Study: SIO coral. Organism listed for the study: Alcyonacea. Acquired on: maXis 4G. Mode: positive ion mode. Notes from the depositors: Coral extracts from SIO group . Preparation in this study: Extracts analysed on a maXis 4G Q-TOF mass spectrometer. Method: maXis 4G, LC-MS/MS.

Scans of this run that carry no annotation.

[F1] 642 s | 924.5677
101.060 [63], 311.263 [41], 537.222 [149], 538.213 [58], 539.228 [74], 613.242 [80], 614.240 [44], 645.270 [44], 677.968 [100], 789.992 [61]
822.055 [56], 843.539 [41], 921.590 [64], 922.008 [999], 923.019 [233]

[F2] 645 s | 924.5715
147.103 [82], 377.132 [53], 537.225 [703], 537.284 [113], 538.226 [180], 539.224 [131], 613.240 [271], 645.266 [160], 646.272 [225], 663.263 [60]
789.995 [78], 843.580 [78], 920.522 [62], 921.615 [71], 922.009 [999], 922.204 [78], 923.003 [262], 924.558 [200]

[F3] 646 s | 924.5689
377.120 [76], 493.677 [92], 537.223 [724], 538.228 [340], 571.245 [66], 613.248 [253], 614.239 [84], 635.453 [74], 645.262 [113], 646.270 [100]
677.982 [84], 789.883 [70], 790.007 [157], 841.607 [70], 844.081 [72], 922.013 [999], 923.012 [304], 924.572 [102]

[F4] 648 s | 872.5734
145.087 [101], 203.127 [98], 207.146 [61], 221.139 [88], 261.169 [73], 319.224 [63], 341.189 [66], 438.318 [78], 531.313 [51], 533.251 [149]
560.043 [63], 592.261 [353], 593.273 [999], 594.277 [296], 595.280 [100], 870.088 [73], 870.601 [76], 872.576 [632]

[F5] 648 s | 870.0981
117.090 [77], 145.087 [122], 175.133 [71], 187.124 [75], 203.126 [289], 242.283 [75], 262.180 [71], 341.187 [118], 470.301 [77], 533.250 [180]
592.267 [323], 593.205 [79], 593.272 [999], 594.278 [293], 763.509 [77], 777.600 [79], 868.132 [111], 870.103 [184]

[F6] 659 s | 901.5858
531.237 [331], 532.242 [129], 559.231 [353], 560.236 [92], 563.264 [653], 564.267 [162], 565.268 [90], 590.246 [89], 591.259 [999], 592.264 [429]
593.265 [100], 622.275 [137], 623.285 [519], 624.293 [179], 869.548 [91], 869.561 [83], 899.623 [97], 901.589 [775]

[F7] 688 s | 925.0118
537.485 [108], 565.492 [142], 566.497 [174], 583.513 [167], 593.503 [110], 595.498 [126], 625.544 [999], 626.547 [490], 627.547 [360], 628.547 [379]
643.566 [508], 644.565 [161], 645.567 [220], 646.564 [144], 922.007 [490], 922.491 [136], 923.009 [410], 925.009 [188]

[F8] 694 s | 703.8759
143.179 [93], 253.203 [97], 323.343 [59], 461.493 [54], 479.510 [233], 480.515 [59], 517.587 [72], 591.694 [393], 592.699 [151], 593.698 [113]
699.874 [90], 703.877 [999]

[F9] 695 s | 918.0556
537.486 [64], 547.477 [67], 551.551 [99], 552.553 [94], 555.497 [59], 565.495 [179], 582.504 [64], 583.512 [120], 593.503 [255], 594.505 [99]
625.546 [999], 626.550 [351], 627.538 [71], 642.555 [153], 643.566 [335], 903.987 [75], 904.983 [59], 918.056 [61]

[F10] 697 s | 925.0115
565.492 [101], 567.490 [74], 583.511 [129], 585.511 [74], 593.502 [159], 595.504 [82], 625.545 [999], 626.548 [529], 627.545 [446], 628.549 [159]
642.555 [116], 643.565 [332], 644.567 [162], 645.566 [145], 646.565 [62], 922.007 [380], 923.011 [270], 925.011 [188]

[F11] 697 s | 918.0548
537.482 [64], 548.478 [55], 549.495 [74], 551.554 [48], 565.493 [134], 582.507 [61], 583.511 [122], 593.501 [219], 594.510 [60], 625.448 [59]
625.546 [999], 626.548 [250], 627.549 [75], 642.556 [109], 643.562 [340], 644.566 [92], 779.968 [49], 903.991 [76]

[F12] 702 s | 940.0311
127.110 [81], 525.485 [110], 526.482 [88], 527.495 [65], 555.475 [221], 571.465 [66], 574.535 [103], 601.540 [999], 602.543 [397], 603.540 [311]
604.542 [116], 629.553 [148], 631.557 [86], 660.582 [65], 661.578 [65], 879.979 [91], 880.988 [73], 940.024 [231]

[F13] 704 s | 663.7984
203.227 [57], 251.180 [66], 327.263 [121], 328.249 [60], 383.339 [238], 384.343 [103], 417.467 [62], 439.322 [82], 439.429 [822], 440.434 [183]
495.440 [57], 495.524 [843], 496.524 [172], 551.621 [140], 553.628 [71], 607.710 [516], 608.711 [133], 663.796 [999]

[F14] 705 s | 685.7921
117.153 [9], 157.175 [10], 175.221 [13], 203.233 [18], 403.982 [12], 417.461 [10], 439.436 [11], 440.435 [12], 495.523 [11], 496.524 [50]
497.534 [19], 552.624 [17], 553.619 [14], 664.806 [9], 665.802 [45], 683.155 [11], 683.514 [24], 685.791 [999]

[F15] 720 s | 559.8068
515.580 [46], 559.806 [999]

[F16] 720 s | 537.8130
254.379 [62], 281.438 [134], 282.424 [999], 283.431 [214], 284.440 [47], 299.460 [178], 537.811 [187]

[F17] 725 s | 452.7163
200.302 [235], 215.379 [51], 228.350 [199], 256.397 [122], 256.579 [61], 284.444 [44], 312.494 [35], 452.716 [999]

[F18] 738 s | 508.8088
95.138 [48], 116.166 [42], 200.305 [39], 217.036 [32], 256.397 [259], 257.404 [63], 268.439 [38], 284.441 [139], 285.445 [30], 383.600 [40]
508.809 [999]

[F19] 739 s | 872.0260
115.135 [149], 415.474 [53], 491.500 [55], 518.615 [82], 533.530 [613], 534.533 [242], 535.533 [122], 561.549 [55], 591.547 [62], 592.579 [535]
593.500 [55], 593.582 [999], 594.587 [426], 595.586 [91], 620.731 [80], 872.027 [284]

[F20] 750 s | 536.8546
535.858 [26], 536.697 [29], 536.854 [999], 536.990 [22], 537.315 [16]
